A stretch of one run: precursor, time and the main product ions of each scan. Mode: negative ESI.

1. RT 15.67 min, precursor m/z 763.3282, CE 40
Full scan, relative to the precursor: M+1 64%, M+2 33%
intense: m/z 274.882	501.093
moderate: m/z 84.043	246.181	302.282	380.185	393.338	519.106

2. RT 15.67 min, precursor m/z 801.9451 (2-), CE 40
intense: m/z 116.133	117.086	157.601	255.236	290.091	302.265	302.299	776.272	959.567	1090.250

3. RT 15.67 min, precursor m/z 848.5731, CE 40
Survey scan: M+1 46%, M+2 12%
intense: m/z 59.014	78.959	115.921	142.932	255.234	302.290	303.233	311.225	375.232	548.110	611.192	766.537	774.525

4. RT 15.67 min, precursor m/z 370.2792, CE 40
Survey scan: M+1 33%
intense: m/z 96.027	216.890	302.299	321.327

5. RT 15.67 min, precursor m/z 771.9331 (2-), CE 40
intense: m/z 116.929	152.997	255.234	256.236	281.251	283.265	302.301	304.236	308.296	309.281	310.287	338.291	338.442	387.129	835.286	976.637

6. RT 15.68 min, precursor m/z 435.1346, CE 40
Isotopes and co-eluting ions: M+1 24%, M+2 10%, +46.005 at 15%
intense: m/z 73.059	237.869	321.763	435.134

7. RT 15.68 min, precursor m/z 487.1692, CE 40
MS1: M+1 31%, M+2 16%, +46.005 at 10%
intense: m/z 455.141	487.169
moderate: m/z 80.098	218.969	242.947	261.918	284.936	302.308	423.119	473.147

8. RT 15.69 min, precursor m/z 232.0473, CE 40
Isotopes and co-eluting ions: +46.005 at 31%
intense: m/z 59.014	142.926	232.047
moderate: m/z 143.926	209.159

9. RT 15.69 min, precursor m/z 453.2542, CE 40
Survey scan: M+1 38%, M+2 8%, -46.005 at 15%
intense: m/z 59.014	116.902	210.998	302.291	386.764

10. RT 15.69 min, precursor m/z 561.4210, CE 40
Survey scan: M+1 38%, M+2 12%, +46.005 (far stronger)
intense: m/z 302.288	502.690	561.421
moderate: m/z 140.012	534.601	544.262

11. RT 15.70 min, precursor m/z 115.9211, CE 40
intense: m/z 99.926	115.921
faint: m/z 100.926

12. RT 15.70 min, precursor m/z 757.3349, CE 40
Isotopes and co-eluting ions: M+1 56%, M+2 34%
intense: m/z 115.921	130.945	302.282
moderate: m/z 78.959	95.911	108.013	116.118	157.993	179.066	188.939	327.201	330.827	330.875

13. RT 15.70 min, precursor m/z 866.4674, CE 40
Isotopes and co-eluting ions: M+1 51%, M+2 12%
intense: m/z 78.959	152.996	196.896	283.266	302.308	723.184	866.456
moderate: m/z 99.926	115.920	156.175	184.881	225.281	255.232	763.339

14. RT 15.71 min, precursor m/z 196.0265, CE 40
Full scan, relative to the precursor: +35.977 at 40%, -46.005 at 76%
intense: m/z 78.959	132.013	133.010	135.157	166.197	176.020

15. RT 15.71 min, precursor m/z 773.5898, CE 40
intense: m/z 101.136	172.951	278.277	281.249	302.276	773.584

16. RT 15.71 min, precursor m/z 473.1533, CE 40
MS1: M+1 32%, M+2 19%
intense: m/z 228.930	473.152
moderate: m/z 135.840	172.029	270.924	302.269	302.309	423.115	441.127	455.140

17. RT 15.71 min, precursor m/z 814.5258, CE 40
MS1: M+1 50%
intense: m/z 65.030	78.959	283.266	302.295	351.218	699.410	814.533
moderate: m/z 58.934	87.871	108.915	129.907	147.914

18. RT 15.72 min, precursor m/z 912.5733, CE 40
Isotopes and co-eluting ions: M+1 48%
intense: m/z 78.959	152.996	255.235	302.282	303.234	327.236	479.741	622.040	838.536

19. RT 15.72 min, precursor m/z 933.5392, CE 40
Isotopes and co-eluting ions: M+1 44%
intense: m/z 78.959	101.132	241.014	283.261	302.272	302.311	339.770	343.009	933.533

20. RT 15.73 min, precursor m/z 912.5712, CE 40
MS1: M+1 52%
intense: m/z 78.959	135.926	303.234	332.754	838.530	909.716	912.566

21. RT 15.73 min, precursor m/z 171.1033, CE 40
intense: m/z 171.103
moderate: m/z 61.055

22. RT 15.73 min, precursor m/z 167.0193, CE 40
intense: m/z 147.025	153.003
moderate: m/z 79.112

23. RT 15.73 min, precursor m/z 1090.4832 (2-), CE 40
intense: m/z 290.089	302.309	1090.484
moderate: m/z 183.176	387.745	564.914	1061.504

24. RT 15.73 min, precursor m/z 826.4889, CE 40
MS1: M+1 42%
intense: m/z 78.959	152.996	223.209	283.264	302.276	302.318	501.504

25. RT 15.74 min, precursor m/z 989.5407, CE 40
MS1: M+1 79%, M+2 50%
intense: m/z 302.283	501.094	727.298	745.315
moderate: m/z 209.117	389.211	878.992

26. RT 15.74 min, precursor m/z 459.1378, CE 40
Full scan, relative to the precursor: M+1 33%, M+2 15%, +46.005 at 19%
intense: m/z 214.916	219.097	302.289	441.125	459.137
moderate: m/z 86.889	215.067	219.122	270.926	320.314	408.406

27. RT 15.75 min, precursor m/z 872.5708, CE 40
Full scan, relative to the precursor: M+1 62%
intense: m/z 78.959	184.159	255.233	302.309	335.226	566.396	764.294	798.523

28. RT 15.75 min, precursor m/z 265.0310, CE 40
intense: m/z 96.961	131.014	133.010	221.025	265.033
moderate: m/z 59.014	67.013	85.911	129.079	136.039	210.047

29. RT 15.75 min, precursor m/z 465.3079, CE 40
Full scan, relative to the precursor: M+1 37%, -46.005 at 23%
intense: m/z 59.014	65.075	96.961	135.952	170.987	355.723

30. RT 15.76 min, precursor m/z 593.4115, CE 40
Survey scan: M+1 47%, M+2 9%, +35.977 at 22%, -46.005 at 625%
intense: m/z 114.014	302.284	308.381	395.310

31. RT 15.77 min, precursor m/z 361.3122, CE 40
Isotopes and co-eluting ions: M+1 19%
intense: m/z 302.309	361.313
moderate: m/z 166.852	229.257

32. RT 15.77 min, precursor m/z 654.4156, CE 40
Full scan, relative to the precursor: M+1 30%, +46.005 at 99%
intense: m/z 119.833	150.888	302.306	410.191	654.406

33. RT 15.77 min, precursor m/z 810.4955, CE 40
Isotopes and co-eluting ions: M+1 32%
intense: m/z 63.909	78.959	153.905	255.232	269.852	302.274	302.315	563.395

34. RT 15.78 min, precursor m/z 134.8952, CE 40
intense: m/z 134.895
moderate: m/z 99.926
faint: m/z 120.977

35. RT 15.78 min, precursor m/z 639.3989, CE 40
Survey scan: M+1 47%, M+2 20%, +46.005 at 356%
intense: m/z 363.150	395.175	639.398
moderate: m/z 224.971
faint: m/z 69.017	166.808	167.175	236.916	302.287	379.143	381.160	395.131

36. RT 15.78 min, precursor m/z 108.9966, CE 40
intense: m/z 76.970	94.981	108.997
moderate: m/z 60.975
faint: m/z 54.049	77.960	90.986	95.914

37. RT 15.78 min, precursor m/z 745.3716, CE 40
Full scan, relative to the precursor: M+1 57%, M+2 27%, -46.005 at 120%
intense: m/z 78.960	281.249	282.254	302.287	459.138	501.090	685.345
moderate: m/z 88.926	89.880	255.236

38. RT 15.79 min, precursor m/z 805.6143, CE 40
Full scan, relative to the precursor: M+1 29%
intense: m/z 78.959	255.235	256.238	302.298	644.499
moderate: m/z 80.960	508.766	543.620	670.516	731.579

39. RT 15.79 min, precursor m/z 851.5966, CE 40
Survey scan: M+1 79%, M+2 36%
intense: m/z 78.959	302.283	437.167	607.371	851.593
moderate: m/z 69.906	101.134	107.951	124.086	592.930	597.699

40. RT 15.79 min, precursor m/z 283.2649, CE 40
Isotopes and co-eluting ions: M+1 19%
intense: m/z 283.265
faint: m/z 83.986

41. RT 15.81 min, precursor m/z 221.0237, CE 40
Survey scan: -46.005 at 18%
intense: m/z 221.024
moderate: m/z 89.002
faint: m/z 149.116	172.881	177.798	196.160

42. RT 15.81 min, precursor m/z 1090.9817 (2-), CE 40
intense: m/z 290.088	302.297	1090.974
moderate: m/z 174.285	190.537	197.203	458.726	638.105	903.044	1209.174	1891.827	2132.621

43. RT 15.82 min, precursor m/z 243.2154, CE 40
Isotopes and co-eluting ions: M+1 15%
intense: m/z 141.929	142.926	243.215
moderate: m/z 227.184

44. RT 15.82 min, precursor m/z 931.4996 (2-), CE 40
intense: m/z 302.281	931.512
moderate: m/z 155.632	181.440	191.555	220.624	283.266	290.090	366.359	443.794

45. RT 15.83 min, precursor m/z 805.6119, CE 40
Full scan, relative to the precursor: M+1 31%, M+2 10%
intense: m/z 78.959	255.234	644.501
moderate: m/z 96.970	149.108	179.899	209.874	256.236	302.299	323.305	371.691	428.192

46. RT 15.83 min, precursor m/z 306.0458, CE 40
intense: m/z 174.024	175.021	253.744	288.034

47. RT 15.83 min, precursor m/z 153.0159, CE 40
intense: m/z 133.010
moderate: m/z 153.016
faint: m/z 78.959	120.898	123.895	134.009

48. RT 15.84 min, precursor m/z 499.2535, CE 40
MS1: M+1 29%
intense: m/z 116.929
moderate: m/z 100.869	101.034	109.047	117.065	122.016	149.125	195.789	338.015

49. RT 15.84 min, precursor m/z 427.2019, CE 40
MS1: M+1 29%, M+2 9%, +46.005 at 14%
intense: m/z 168.964	182.979	395.176	427.200
moderate: m/z 224.972	363.148	411.170
faint: m/z 154.948	231.238	302.268

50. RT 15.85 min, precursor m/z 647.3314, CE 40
intense: m/z 78.959	152.996	255.234	391.225	647.329
moderate: m/z 61.026	78.955	302.269	302.309	375.111	409.242

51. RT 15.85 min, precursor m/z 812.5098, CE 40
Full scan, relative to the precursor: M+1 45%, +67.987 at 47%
intense: m/z 59.014	78.959	99.925	126.935	283.265	294.320	302.307	812.500

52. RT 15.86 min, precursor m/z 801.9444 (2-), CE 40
intense: m/z 115.921	120.453	130.946	247.541	255.234	281.249	302.266	302.302	558.128	618.260	1376.427	1544.852	1545.866

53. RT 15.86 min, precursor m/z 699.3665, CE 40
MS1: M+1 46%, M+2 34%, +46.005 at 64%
intense: m/z 395.174	699.366
moderate: m/z 78.959	272.255	302.286	397.670	423.116	455.143	639.393

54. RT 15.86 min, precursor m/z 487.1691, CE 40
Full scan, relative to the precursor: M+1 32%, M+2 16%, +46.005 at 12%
intense: m/z 302.293	487.170
moderate: m/z 62.933	94.042	242.945	260.014	299.212	423.114	436.892	455.142

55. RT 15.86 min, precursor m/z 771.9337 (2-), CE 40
intense: m/z 115.921	116.929	117.929	142.052	152.997	255.234	256.238	281.250	283.265	290.089	302.279	308.296	438.146	642.798	719.545	771.935	835.285	997.336

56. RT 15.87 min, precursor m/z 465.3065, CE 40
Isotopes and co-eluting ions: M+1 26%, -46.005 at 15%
intense: m/z 59.014	96.961	96.966	302.298

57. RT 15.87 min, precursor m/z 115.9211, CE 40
intense: m/z 99.926	115.921
faint: m/z 100.926

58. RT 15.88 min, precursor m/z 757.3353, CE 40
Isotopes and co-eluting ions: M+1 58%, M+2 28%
intense: m/z 115.921	130.945	302.293
moderate: m/z 78.959	100.935	132.924	201.219	245.029	321.927	344.823	605.988	652.683	736.304

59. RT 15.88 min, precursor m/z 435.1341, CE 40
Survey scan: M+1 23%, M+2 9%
intense: m/z 237.871	294.119	375.328	435.132

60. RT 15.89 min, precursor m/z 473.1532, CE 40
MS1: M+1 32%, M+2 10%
intense: m/z 228.930	473.153
moderate: m/z 74.877	204.188	227.920	272.978	302.281	423.114	441.122

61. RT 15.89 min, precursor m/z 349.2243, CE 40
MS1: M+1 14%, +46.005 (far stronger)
intense: m/z 302.287	349.223
moderate: m/z 96.873	101.132	135.912

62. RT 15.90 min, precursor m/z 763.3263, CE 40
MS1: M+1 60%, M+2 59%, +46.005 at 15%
intense: m/z 78.960	274.882	302.304	501.095	519.106	746.554
moderate: m/z 267.042	419.949	516.584

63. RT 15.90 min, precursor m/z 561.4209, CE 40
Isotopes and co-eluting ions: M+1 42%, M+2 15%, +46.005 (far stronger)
intense: m/z 302.278	561.421
moderate: m/z 130.047	457.712

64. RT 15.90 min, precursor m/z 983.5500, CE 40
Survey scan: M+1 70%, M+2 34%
intense: m/z 115.921	130.944
moderate: m/z 74.990	215.091	907.269

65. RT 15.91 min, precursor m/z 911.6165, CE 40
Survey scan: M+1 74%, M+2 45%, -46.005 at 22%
intense: m/z 76.033	77.966	175.149	224.984	226.105	308.701	313.282	385.061	591.336	607.370	851.590

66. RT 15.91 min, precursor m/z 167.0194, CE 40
intense: m/z 147.025	153.003
moderate: m/z 86.078	134.993

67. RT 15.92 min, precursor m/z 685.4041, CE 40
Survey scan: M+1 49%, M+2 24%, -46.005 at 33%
intense: m/z 363.150	381.160	625.383
moderate: m/z 210.956	365.128	423.114	441.127
faint: m/z 78.959	172.954	381.078	381.218	459.140

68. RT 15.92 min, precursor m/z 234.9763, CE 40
intense: m/z 59.014
faint: m/z 103.002	106.929	148.939	190.987	191.985	207.953	234.976

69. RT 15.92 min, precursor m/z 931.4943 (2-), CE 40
intense: m/z 931.507
moderate: m/z 241.010	283.263	290.090	302.279	302.312	313.798	723.613	1572.922	1573.877
faint: m/z 425.606	733.241

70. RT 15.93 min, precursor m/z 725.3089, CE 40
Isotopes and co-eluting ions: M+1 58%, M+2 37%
intense: m/z 79.777	116.627	116.929	126.615	302.275	725.306

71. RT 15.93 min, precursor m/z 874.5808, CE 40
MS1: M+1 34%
intense: m/z 78.959	141.018	531.932
moderate: m/z 293.003	759.184

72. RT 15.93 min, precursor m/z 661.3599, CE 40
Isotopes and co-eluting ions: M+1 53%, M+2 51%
intense: m/z 70.957	87.936	272.723	471.171	617.125

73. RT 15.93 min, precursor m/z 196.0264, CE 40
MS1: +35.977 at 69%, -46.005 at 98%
intense: m/z 59.014	65.002	101.131	132.013	133.010	153.166	172.940	176.019	178.016

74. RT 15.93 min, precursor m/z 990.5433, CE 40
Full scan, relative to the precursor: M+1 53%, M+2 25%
intense: m/z 501.091	502.092	556.334	677.626	746.312

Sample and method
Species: Mus musculus
Mass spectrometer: Thermo Q Exactive HF hybrid Orbitrap
Preparation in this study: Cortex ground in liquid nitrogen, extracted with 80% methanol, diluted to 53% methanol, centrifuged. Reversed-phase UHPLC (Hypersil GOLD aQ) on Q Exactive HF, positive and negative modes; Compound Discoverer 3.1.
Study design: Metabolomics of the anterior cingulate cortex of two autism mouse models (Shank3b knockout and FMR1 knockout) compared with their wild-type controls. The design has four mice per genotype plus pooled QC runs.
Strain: C57 (wild-type control for Shank3b)
Genotype: wild type
Material: anterior cingulate cortex
Run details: chromatography: Reversed phase; Thermo Hypersil GOLD aQ (100 x 2.1mm,1.9um)
Project: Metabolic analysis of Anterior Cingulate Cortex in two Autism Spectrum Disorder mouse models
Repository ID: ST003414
